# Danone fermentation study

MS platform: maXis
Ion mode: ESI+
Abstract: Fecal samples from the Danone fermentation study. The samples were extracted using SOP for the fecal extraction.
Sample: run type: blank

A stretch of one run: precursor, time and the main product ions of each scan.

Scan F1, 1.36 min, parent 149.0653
146.0465:96 130.9645:55 105.0338:999

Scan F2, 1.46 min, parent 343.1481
214.0492:42 164.0777:224 163.0756:999 149.0598:66 105.0321:278

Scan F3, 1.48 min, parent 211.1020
209.0579:57 206.9915:72 206.9784:54 200.9789:60 192.1852:132 188.9233:111 186.9689:60 178.9994:66 168.9289:54 149.0600:999 149.0204:105 143.9923:69 106.0364:81 105.0335:431

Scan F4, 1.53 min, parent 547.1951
525.9829:89 501.2961:84 482.4516:105 461.4610:108 455.4913:81 447.9017:95 352.1895:70 340.1243:95 338.1086:235 337.1058:999 233.0683:70 187.0215:70 179.1366:84 115.9576:81

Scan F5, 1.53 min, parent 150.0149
150.0151:515 131.0634:118 106.0359:92 105.0351:999 99.0074:140 95.0526:135

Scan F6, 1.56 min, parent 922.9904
790.9951:220 789.9887:999 677.9747:595 565.9656:330 545.9581:130 454.9317:108 453.9486:103 433.9425:149 321.9295:387 319.9371:135 250.9117:215 247.9331:328 245.9396:125 229.9257:107

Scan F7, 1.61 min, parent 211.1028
192.0192:67 187.0995:120 181.9627:67 173.9589:79 151.9807:82 150.0610:333 149.0593:999 143.9941:82 132.0246:120 107.0844:70 105.0678:73 105.0330:546 105.0150:91 99.0542:96

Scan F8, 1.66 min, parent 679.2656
366.1369:265 365.1358:999 338.1103:125 337.1047:623

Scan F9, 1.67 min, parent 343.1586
341.2035:53 331.2330:43 164.0772:138 163.0752:999 149.0583:59 118.9190:42 105.0328:322

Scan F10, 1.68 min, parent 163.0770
163.0757:999 145.0173:150 113.9657:112 105.0333:720 95.0521:54

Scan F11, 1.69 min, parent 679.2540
366.1402:168 365.1356:999 339.1076:48 338.1034:97 337.1040:562

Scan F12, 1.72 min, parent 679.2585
596.5706:49 566.9427:41 391.0324:51 367.1478:46 366.1386:331 365.1387:999 338.1114:162 337.1069:677

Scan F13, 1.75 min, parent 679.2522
606.1174:42 475.0173:52 445.4557:46 367.1390:55 366.1405:288 365.1358:999 338.1057:79 337.1054:537 249.0876:54 243.0953:55

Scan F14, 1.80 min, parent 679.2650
598.9376:41 478.7342:43 367.1423:47 366.1396:391 365.1379:999 365.0253:40 338.0983:77 337.1053:682 306.3558:49 233.0791:72

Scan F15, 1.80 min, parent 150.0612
150.0625:999 132.0126:114 110.0029:148 106.0368:182 105.0340:893 95.0507:85 90.9017:119 80.9408:106

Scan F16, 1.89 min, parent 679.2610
556.0329:43 367.1390:44 366.1439:209 365.1362:999 337.1042:329 149.0602:48

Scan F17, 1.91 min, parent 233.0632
218.0792:557 216.0201:173 215.9219:163 215.0215:903 210.9385:221 209.0665:999 208.9987:173 200.8928:173 197.0134:240 179.0007:365 174.0473:211 160.9889:173 105.0322:394

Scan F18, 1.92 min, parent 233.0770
233.0798:999 230.0254:20 224.0090:22 219.0734:21 218.0694:71 215.0184:109 210.9347:48 209.0608:126 207.1133:17 195.0124:28 190.1030:30 177.0645:34 173.0579:22 105.0332:155

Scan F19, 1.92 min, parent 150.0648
150.0625:515 122.0195:101 121.0286:119 106.0363:172 105.0322:999 77.0386:374

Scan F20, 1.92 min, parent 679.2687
657.4773:59 395.0103:52 368.7295:43 366.1353:151 365.1345:999 365.0703:40 338.1015:91 337.1071:378 243.0944:59

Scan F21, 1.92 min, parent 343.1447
238.9964:71 197.0087:60 164.0773:171 163.0758:999 150.0581:47 105.0339:306

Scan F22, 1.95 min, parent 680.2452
565.4794:42 518.9135:75 509.0891:57 507.4709:48 432.9759:50 431.9277:52 366.1366:354 365.1368:999 338.1068:87 337.1044:630 285.0308:48 262.1573:52 259.9102:40 229.0424:55

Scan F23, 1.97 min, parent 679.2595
544.9516:49 366.1371:237 365.1356:999 338.1096:100 337.1042:541

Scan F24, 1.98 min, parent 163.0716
163.0738:999 106.0364:55 105.0342:239 84.9601:133

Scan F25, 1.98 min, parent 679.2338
540.4894:47 501.9541:47 487.0141:43 479.9592:45 442.0149:49 416.8284:44 386.9163:45 367.1495:58 366.1432:284 365.1375:999 365.0798:43 338.1108:185 337.1043:642 271.1992:65

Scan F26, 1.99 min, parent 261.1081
259.1230:612 257.0636:741 256.9302:516 255.0386:838 251.0690:612 237.9487:612 230.0860:999 223.9276:902 219.0618:773 190.1285:999 177.9871:516

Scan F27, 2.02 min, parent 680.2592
668.0128:40 366.1421:128 365.1380:999 338.1046:52 337.1042:410

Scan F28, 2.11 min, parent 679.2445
367.1450:44 366.1361:153 365.1361:999 339.1170:48 338.1093:145 337.1052:378

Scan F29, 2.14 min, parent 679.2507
366.1422:242 365.1348:999 359.1396:52 338.1115:138 337.1067:491 337.0347:46 153.0026:50

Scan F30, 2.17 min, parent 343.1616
164.0784:189 163.0754:999 105.0343:371 88.1216:40

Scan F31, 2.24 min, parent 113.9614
113.9629:691 108.9553:172 100.9438:175 99.0040:93 90.9478:999 85.9451:64

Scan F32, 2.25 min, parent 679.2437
588.8957:45 578.5942:45 559.5569:70 480.0830:45 366.1438:161 365.1361:999 365.0564:91 339.1306:49 338.1078:154 337.1058:667 336.6506:42 281.1385:46 278.9942:51 163.8732:52

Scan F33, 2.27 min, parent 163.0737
163.0752:999 139.9801:68 138.9828:58 121.9674:75 106.0301:75 105.0345:733 98.9335:71

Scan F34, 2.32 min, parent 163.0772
163.0753:999 144.9720:50 117.9766:77 105.0323:411 96.9679:77

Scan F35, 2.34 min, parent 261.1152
242.0467:552 224.9145:841 209.1496:762 203.9135:447 193.0106:815 181.9815:552 160.0278:999

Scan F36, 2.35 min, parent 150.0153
150.0134:206 147.0427:101 132.0070:215 128.0183:119 107.0383:78 106.0408:160 105.0320:999

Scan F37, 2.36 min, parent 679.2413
586.9406:44 431.3598:45 367.1406:65 366.1391:301 365.1364:999 338.1067:76 337.1047:739

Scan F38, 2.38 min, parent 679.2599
366.1360:195 365.1379:999 365.0985:88 338.1078:103 337.1043:372

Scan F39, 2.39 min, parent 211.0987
211.0969:57 208.0480:52 193.1014:69 186.9608:69 181.0314:89 158.0024:75 150.0592:46 149.0601:999 149.0327:89 117.0864:106 112.1147:83 106.0394:52 105.0321:321

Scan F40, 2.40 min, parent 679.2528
604.8560:43 367.1470:41 366.1367:236 365.1352:999 338.1096:149 337.1062:420 284.8757:42

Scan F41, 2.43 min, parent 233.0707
229.9877:98 219.0300:167 218.0700:127 215.0211:235 209.0625:382 197.9763:113 197.0168:206 191.0451:122 187.0172:235 160.9882:103 158.0601:118 106.0417:132 105.0341:999 87.0993:93

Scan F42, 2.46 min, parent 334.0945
334.0945:181 267.0541:66 162.9857:43 155.0641:41 151.0653:51 150.0618:74 149.0600:999 106.0364:72 105.0336:113

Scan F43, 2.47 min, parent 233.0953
223.0953:144 220.0652:172 215.0240:999 214.9945:158 212.0229:280 179.0052:201 177.1239:208 169.9765:230 105.0334:575

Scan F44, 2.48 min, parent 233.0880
227.9606:151 221.0728:236 217.1067:198 215.0235:245 209.0813:801 209.0355:273 198.0072:415 197.0116:311 179.0036:264 163.0708:189 106.0374:170 105.0371:999 95.0457:179

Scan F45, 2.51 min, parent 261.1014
259.0439:823 237.9197:617 224.0461:852 218.0381:587 216.0219:735 215.0257:823 207.0581:587 206.0338:705 185.9229:470 172.9939:999 156.9937:646 105.0252:470

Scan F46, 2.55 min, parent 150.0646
150.0631:562 133.0851:129 106.0307:92 105.0346:999 96.0521:170

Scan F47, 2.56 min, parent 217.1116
215.0224:434 210.9436:83 197.0122:286 195.1348:113 195.0488:178 189.0574:63 188.9984:58 186.0089:100 178.9943:130 160.9905:286 147.0028:55 141.0520:80 133.9335:55 105.0329:999

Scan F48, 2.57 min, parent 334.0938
334.0944:143 268.9672:41 160.9924:59 151.0654:51 150.0620:209 149.0602:999 105.0343:70

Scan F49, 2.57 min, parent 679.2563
367.1457:50 366.1415:206 365.1360:999 338.1117:51 337.1041:643 293.7008:43

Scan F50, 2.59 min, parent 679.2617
553.3754:45 366.1422:150 365.1368:999 365.0410:50 338.1097:110 337.1053:434

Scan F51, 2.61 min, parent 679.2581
637.5649:44 613.9275:42 461.5078:42 445.2405:59 384.8551:42 366.1375:246 365.1361:999 338.1041:94 337.1048:595 180.0970:44

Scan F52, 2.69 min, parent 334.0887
215.0321:41 179.0018:42 150.0652:92 149.0596:999 105.0390:53

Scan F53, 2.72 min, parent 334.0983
334.1013:143 313.0675:45 258.9802:45 249.8546:49 230.9582:46 215.0239:54 151.0664:45 150.0662:156 149.0595:999 105.0331:220

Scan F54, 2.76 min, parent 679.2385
366.1318:71 365.1358:999 339.1271:59 338.1073:167 337.1067:422

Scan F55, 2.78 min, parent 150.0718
147.0702:81 123.1126:79 122.0980:74 106.0347:84 105.0337:999

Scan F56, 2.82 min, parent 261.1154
259.1078:583 256.0540:611 237.9582:722 225.0867:916 216.0353:888 215.0236:777 190.9615:805 181.0453:777 180.9543:916 179.0038:555 171.0643:694 165.0880:611 89.0937:999

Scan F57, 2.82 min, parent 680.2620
366.1400:259 365.1376:999 338.1074:98 337.1010:480 263.8914:41

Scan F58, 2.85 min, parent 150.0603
146.0097:117 132.0048:96 125.0033:175 122.0329:170 106.0358:467 105.0331:999 95.0491:138 77.0409:122

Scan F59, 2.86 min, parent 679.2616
366.1383:298 365.1356:999 338.1057:158 337.1076:549

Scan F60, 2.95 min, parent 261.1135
261.1099:999 246.9833:91 241.0383:88 221.1134:84 215.0099:94 178.9833:52 145.1039:101 119.0208:71 118.9223:94 109.0649:88 99.0420:65

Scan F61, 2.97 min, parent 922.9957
790.9880:164 789.9868:999 678.9799:129 677.9789:864 675.9828:105 657.9705:91 565.9637:287 545.9639:184 453.9492:131 341.9386:112 321.9292:248 319.9346:109 247.9324:265 229.9218:95

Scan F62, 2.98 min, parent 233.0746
233.0780:999 218.0703:28 215.0253:119 210.9300:74 209.0628:90 209.0096:32 197.0094:38 190.0350:29 179.0021:29 178.9285:31 173.8886:29 160.9880:40 105.9593:40 105.0320:151

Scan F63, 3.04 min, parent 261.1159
257.0694:705 254.9877:647 238.0625:822 230.0561:676 225.1449:588 223.1482:852 215.0179:558 212.9848:676 169.0147:735 163.0661:999 109.0657:764 105.0379:647

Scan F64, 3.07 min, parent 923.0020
923.0137:999 790.9980:96 789.9896:704 678.9772:83 677.9763:482 675.9805:76 565.9629:272 543.9619:75 453.9507:105 433.9411:86 341.9340:83 321.9300:124 319.9303:83 247.9335:117

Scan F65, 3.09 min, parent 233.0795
233.0784:999 218.0690:51 215.0231:106 213.9232:25 211.9306:29 209.0669:62 209.0240:24 197.0137:43 192.0241:20 191.0616:27 180.0061:27 160.9942:45 105.0322:72

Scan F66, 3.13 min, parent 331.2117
331.2073:282 150.0629:101 149.0601:999 105.0323:99

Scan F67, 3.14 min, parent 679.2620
367.1379:89 366.1405:244 365.1358:999 338.1066:93 337.1059:751

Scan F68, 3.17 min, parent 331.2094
331.2089:978 329.1952:81 149.0595:999 105.0343:69

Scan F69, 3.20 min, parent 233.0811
233.0802:999 225.0269:57 215.0213:160 212.0747:64 209.0695:87 197.0103:64 189.0168:45 179.0003:84 170.9115:45 170.0589:45 109.1008:41 106.0360:78 105.0337:164 76.9919:45

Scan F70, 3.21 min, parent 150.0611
150.0610:753 139.0027:70 132.0073:191 128.0226:90 122.0966:101 122.0201:94 106.0362:109 105.0333:999 105.0052:62 89.0409:82 77.0404:109

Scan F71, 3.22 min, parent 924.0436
922.0098:999 789.9901:103 677.9756:82

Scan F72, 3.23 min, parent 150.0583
150.0614:686 106.0358:300 105.0337:999 89.0615:94 77.0409:103

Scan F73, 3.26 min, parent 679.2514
482.9466:52 367.1468:47 366.1390:149 365.1360:999 338.1068:167 337.1054:338

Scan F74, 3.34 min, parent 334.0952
334.0956:181 321.2985:45 269.0674:40 215.0266:60 181.0303:43 150.0638:127 149.0590:999 105.0315:105 97.0988:43 85.1050:41

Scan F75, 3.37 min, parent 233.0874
216.0231:489 215.0234:302 215.0035:354 211.0262:333 197.0150:395 187.0187:291 182.0420:312 178.9994:427 163.0815:260 157.0467:208 147.9127:219 133.0149:229 105.0374:999 83.0868:322

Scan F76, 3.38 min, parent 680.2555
638.0576:40 366.1418:253 365.1377:999 338.1041:62 337.1053:692

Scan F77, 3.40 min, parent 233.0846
229.9916:279 218.0718:311 215.0230:247 214.0468:247 212.2567:387 211.9366:226 210.0017:333 197.0078:247 196.9826:258 188.9212:236 173.0566:494 163.0731:268 113.0318:247 105.0341:999

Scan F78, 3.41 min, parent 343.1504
288.8387:44 265.0154:70 244.0692:44 227.9549:44 207.0356:44 164.0789:152 163.0748:999 163.0307:51 137.0574:58 123.0733:78 105.0312:241

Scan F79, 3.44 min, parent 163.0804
149.0623:204 147.9877:98 137.0554:90 115.9710:130 109.0198:126 105.0352:999 101.0956:143 84.9578:77 79.0223:94

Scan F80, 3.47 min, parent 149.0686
136.9783:108 105.0329:999 105.0166:220

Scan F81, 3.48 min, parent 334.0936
285.0645:43 247.0798:53 232.1116:41 150.0634:88 149.0600:999 133.0272:42 105.0333:73

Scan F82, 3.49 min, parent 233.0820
233.0794:999 225.0636:59 220.0622:49 218.0658:44 216.0178:85 215.0237:122 188.1268:42 186.9315:37 169.9477:44 163.0750:37 134.9465:37 105.0433:50 99.9930:67 77.0367:96

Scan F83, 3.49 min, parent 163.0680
152.9893:162 148.0885:117 140.0616:352 139.9767:213 130.0450:213 106.0374:184 105.0317:999 95.0471:206

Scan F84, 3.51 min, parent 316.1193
150.0632:103 149.0598:999 105.0338:117

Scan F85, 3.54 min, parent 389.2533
389.2531:999 377.0591:81 347.1835:78 321.1316:90 301.1169:83 285.9476:72 285.1154:67 279.1699:92 267.0386:69 255.0514:76 149.0255:83 143.9080:62 133.0845:81 105.0353:62

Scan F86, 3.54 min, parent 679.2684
367.1494:50 366.1414:193 365.1372:999 338.1102:186 337.1035:481 328.7054:45 233.0851:43 215.0232:72 211.9099:41

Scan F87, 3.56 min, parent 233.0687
226.9572:323 224.0362:385 217.0329:302 215.0254:333 197.0217:354 169.9974:291 160.9954:271 160.9732:291 150.9852:229 116.9963:198 105.0359:999 105.0065:437

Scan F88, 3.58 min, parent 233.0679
229.9755:390 223.1279:305 218.0737:268 217.0191:256 215.0227:353 209.0663:366 205.0304:317 197.0145:999 189.0191:280 179.0030:341 172.9545:256 163.0758:256 127.0765:414 105.0338:695

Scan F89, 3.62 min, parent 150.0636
150.0627:621 146.0285:66 134.0323:126 132.0027:54 131.0840:82 106.0359:91 105.0335:999 95.0513:69

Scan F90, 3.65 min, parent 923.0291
790.9892:202 789.9885:999 677.9725:543 657.9803:111 565.9594:302 545.9557:110 433.9451:118 321.9308:316 319.9337:170 299.9312:100 250.9134:98 247.9322:348 246.9244:94 245.9401:111

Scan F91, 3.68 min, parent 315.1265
150.0635:144 149.0600:999 105.0327:140
